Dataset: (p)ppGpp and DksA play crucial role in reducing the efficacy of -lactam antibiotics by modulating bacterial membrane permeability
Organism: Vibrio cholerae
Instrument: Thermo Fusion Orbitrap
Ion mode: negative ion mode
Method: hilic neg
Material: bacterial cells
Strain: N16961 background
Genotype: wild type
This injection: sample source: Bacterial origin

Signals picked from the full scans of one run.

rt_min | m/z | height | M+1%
4.04 | 268.9299 | 5.9e3 | -
4.04 | 267.9480 | 5.7e3 | -
4.04 | 200.1737 | 5.5e3 | -
4.04 | 374.9854 | 5.1e3 | -
4.04 | 610.5920 | 5.1e3 | -
4.04 | 646.8396 | 5.0e3 | -
4.04 | 185.0455 | 4.8e3 | -
4.07 | 404.7681 | 4.5e4 | -
4.07 | 166.9961 | 3.1e4 | -
4.07 | 390.7914 | 2.6e4 | -
4.07 | 316.8587 | 2.5e4 | -
4.07 | 334.8303 | 2.2e4 | -
4.07 | 242.9260 | 1.9e4 | -
4.07 | 628.6986 | 1.9e4 | -
4.07 | 554.6305 | 1.8e4 | -
4.07 | 626.7015 | 1.6e4 | -
4.07 | 538.6565 | 1.5e4 | -
4.07 | 628.5631 | 1.2e4 | -
4.07 | 357.8545 | 1.2e4 | -
4.07 | 762.5872 | 1.1e4 | -
4.07 | 702.4957 | 1.1e4 | -
4.07 | 778.5610 | 9.8e3 | -
4.07 | 556.7638 | 9.5e3 | -
4.07 | 632.5579 | 8.6e3 | -
4.07 | 484.6928 | 8.3e3 | -
4.07 | 706.4902 | 7.7e3 | -
4.07 | 614.7223 | 7.4e3 | -
4.07 | 507.7168 | 6.4e3 | -
4.07 | 662.8135 | 6.1e3 | -
4.07 | 626.5659 | 5.7e3 | -
4.07 | 838.5167 | 4.9e3 | -
4.10 | 480.6978 | 3.3e4 | -
4.10 | 408.7627 | 2.6e4 | -
4.10 | 388.7940 | 2.3e4 | -
4.10 | 482.6952 | 2.3e4 | -
4.10 | 102.9567 | 1.8e4 | -
4.10 | 612.5891 | 1.3e4 | -
4.10 | 910.4525 | 7.5e3 | -
4.13 | 242.0784 | 2.7e4 | 14
4.13 | 466.7212 | 1.5e4 | -
4.13 | 260.8980 | 9.8e3 | -
4.13 | 536.6593 | 7.7e3 | -
4.13 | 764.4489 | 7.6e3 | -
4.13 | 95.0249 | 7.4e3 | -
4.13 | 433.7844 | 7.4e3 | -
4.13 | 158.1266 | 7.2e3 | -
4.13 | 342.7259 | 6.7e3 | -
4.13 | 224.9549 | 5.6e3 | -
4.16 | 630.5605 | 1.3e4 | -
4.16 | 552.6332 | 1.2e4 | -
4.16 | 159.0661 | 1.1e4 | -
4.16 | 392.7888 | 1.0e4 | -
4.16 | 393.1185 | 9.8e3 | -
4.16 | 104.9537 | 8.8e3 | -
4.16 | 122.0327 | 7.8e3 | -
4.16 | 762.4515 | 7.5e3 | -
4.16 | 690.5165 | 6.9e3 | -
4.16 | 228.9370 | 6.3e3 | -
4.16 | 410.7602 | 6.2e3 | -
4.16 | 468.2475 | 6.0e3 | -
4.19 | 116.0352 | 3.3e4 | -
4.19 | 219.9785 | 2.5e4 | -
4.19 | 74.0246 | 2.0e4 | -
4.19 | 104.0351 | 7.3e3 | -
4.19 | 121.0391 | 5.6e3 | -
4.19 | 778.4256 | 5.6e3 | -
4.22 | 204.0045 | 1.2e4 | -
4.22 | 245.9713 | 1.0e4 | -
4.22 | 686.5218 | 7.9e3 | -
4.22 | 616.5838 | 6.5e3 | -
4.22 | 596.6153 | 5.9e3 | -
4.22 | 838.3813 | 5.3e3 | -
4.25 | 200.0564 | 1.9e4 | -
4.25 | 367.1360 | 1.8e4 | -
4.25 | 558.6253 | 9.7e3 | -
4.28 | 366.1044 | 1.8e4 | -
4.28 | 466.9766 | 1.1e4 | -
4.28 | 540.9095 | 9.8e3 | -
4.28 | 248.1739 | 8.0e3 | -
4.28 | 366.7703 | 5.2e3 | -
4.28 | 184.0251 | 5.1e3 | -
4.31 | 278.0551 | 1.5e4 | -
4.31 | 204.0580 | 8.3e3 | -
4.31 | 127.0147 | 5.3e3 | -
4.31 | 614.8421 | 5.2e3 | -
4.34 | 303.0020 | 1.3e4 | -
4.34 | 429.0208 | 1.3e4 | -
4.34 | 540.7739 | 1.1e4 | -
4.34 | 158.9390 | 9.9e3 | -
4.34 | 234.1582 | 9.7e3 | -
4.34 | 276.8249 | 9.6e3 | -
4.34 | 376.9346 | 7.6e3 | -
4.34 | 278.8221 | 7.2e3 | -
4.34 | 324.9138 | 5.9e3 | -
4.34 | 153.0304 | 5.6e3 | -
4.34 | 226.9964 | 4.9e3 | -
4.37 | 394.9056 | 2.0e4 | -
4.37 | 468.8384 | 1.7e4 | -
4.37 | 466.8410 | 1.4e4 | -
4.37 | 329.0048 | 8.8e3 | -
4.37 | 396.9027 | 8.7e3 | -
4.37 | 165.0225 | 8.1e3 | -
4.37 | 246.0733 | 6.7e3 | -
4.37 | 526.7970 | 6.6e3 | -
4.37 | 151.0399 | 5.8e3 | -
4.37 | 760.4546 | 5.4e3 | -
4.40 | 392.9085 | 2.7e4 | -
4.40 | 243.0624 | 1.9e4 | -
4.40 | 343.0203 | 1.1e4 | -
4.40 | 121.9439 | 1.1e4 | -
4.40 | 616.7037 | 9.8e3 | -
4.40 | 544.7682 | 9.5e3 | -
4.40 | 345.9949 | 9.3e3 | -
4.40 | 618.7012 | 8.7e3 | -
4.40 | 470.8356 | 8.6e3 | -
4.40 | 702.3601 | 7.4e3 | -
4.40 | 452.8644 | 6.1e3 | -
4.40 | 600.7297 | 5.8e3 | -
4.40 | 154.0369 | 5.5e3 | -
4.40 | 208.9347 | 5.0e3 | -
4.40 | 466.1335 | 4.9e3 | -
4.43 | 120.9276 | 2.2e4 | -
4.43 | 187.0379 | 1.6e4 | -
4.43 | 542.7712 | 1.3e4 | -
4.43 | 290.8405 | 9.4e3 | -
4.43 | 357.7189 | 7.8e3 | -
4.43 | 344.9686 | 6.9e3 | -
4.43 | 187.0472 | 6.2e3 | -
4.43 | 270.7906 | 5.4e3 | -
4.43 | 690.6362 | 5.4e3 | -
4.43 | 782.2845 | 5.3e3 | -
4.43 | 384.8308 | 5.0e3 | -
4.46 | 118.9181 | 3.3e4 | -
4.46 | 151.0611 | 3.2e4 | -
4.46 | 132.0301 | 2.0e4 | -
4.46 | 203.0867 | 8.6e3 | -
4.46 | 450.8673 | 7.1e3 | -
4.46 | 692.6335 | 6.4e3 | -
4.46 | 314.8851 | 6.0e3 | -
4.46 | 194.9059 | 5.2e3 | -
4.49 | 349.1254 | 2.2e4 | -
4.49 | 486.5540 | 9.1e3 | -
4.49 | 185.9939 | 8.3e3 | -
4.49 | 988.1086 | 6.0e3 | -
4.52 | 330.6998 | 5.2e4 | -
4.52 | 316.7230 | 4.5e4 | -
4.52 | 260.7615 | 4.5e4 | -
4.52 | 482.5594 | 4.1e4 | -
4.52 | 406.6296 | 3.9e4 | -
4.52 | 336.6915 | 3.7e4 | -
4.52 | 318.7202 | 3.7e4 | -
4.52 | 112.8959 | 3.5e4 | -
4.52 | 408.6269 | 3.4e4 | -
4.52 | 135.0311 | 3.3e4 | -
4.52 | 484.5567 | 3.1e4 | -
4.52 | 480.5622 | 3.0e4 | -
4.52 | 314.7260 | 2.6e4 | -
4.52 | 242.7903 | 2.5e4 | -
4.52 | 556.4921 | 2.5e4 | -
4.52 | 420.2508 | 2.3e4 | -
4.52 | 466.5852 | 2.2e4 | -
4.52 | 329.1527 | 2.1e4 | -
4.52 | 390.6555 | 2.1e4 | -
4.52 | 540.5179 | 2.0e4 | -
4.52 | 554.4949 | 1.9e4 | -
4.52 | 213.0172 | 1.9e4 | -
4.52 | 464.5878 | 1.9e4 | -
4.52 | 240.7933 | 1.9e4 | -
4.52 | 320.7175 | 1.8e4 | -
4.52 | 410.6242 | 1.8e4 | -
4.52 | 558.4894 | 1.8e4 | -
4.52 | 375.2484 | 1.8e4 | -
4.52 | 392.6527 | 1.8e4 | -
4.52 | 404.6325 | 1.7e4 | -
4.52 | 614.4507 | 1.7e4 | -
4.52 | 630.4248 | 1.6e4 | -
4.52 | 538.5207 | 1.6e4 | -
4.52 | 270.0985 | 1.5e4 | -
4.52 | 688.3835 | 1.4e4 | -
4.52 | 201.9679 | 1.4e4 | -
4.52 | 171.0298 | 1.4e4 | -
4.52 | 468.5826 | 1.4e4 | -
4.52 | 632.4221 | 1.4e4 | -
4.52 | 262.7590 | 1.3e4 | -
4.52 | 690.3807 | 1.3e4 | -
4.52 | 478.5651 | 1.2e4 | -
4.52 | 704.3574 | 1.2e4 | -
4.52 | 560.4868 | 1.2e4 | -
4.52 | 173.0818 | 1.2e4 | -
4.52 | 186.8287 | 1.1e4 | -
4.52 | 616.4482 | 1.1e4 | -
4.52 | 634.4197 | 1.1e4 | -
4.52 | 706.3548 | 1.1e4 | -
4.52 | 189.0404 | 1.1e4 | -
4.52 | 300.0090 | 1.1e4 | -
4.52 | 628.4276 | 1.0e4 | -
4.52 | 394.6501 | 9.9e3 | -
4.52 | 612.4540 | 9.7e3 | -
4.52 | 300.0857 | 9.7e3 | -
4.52 | 347.0765 | 9.6e3 | -
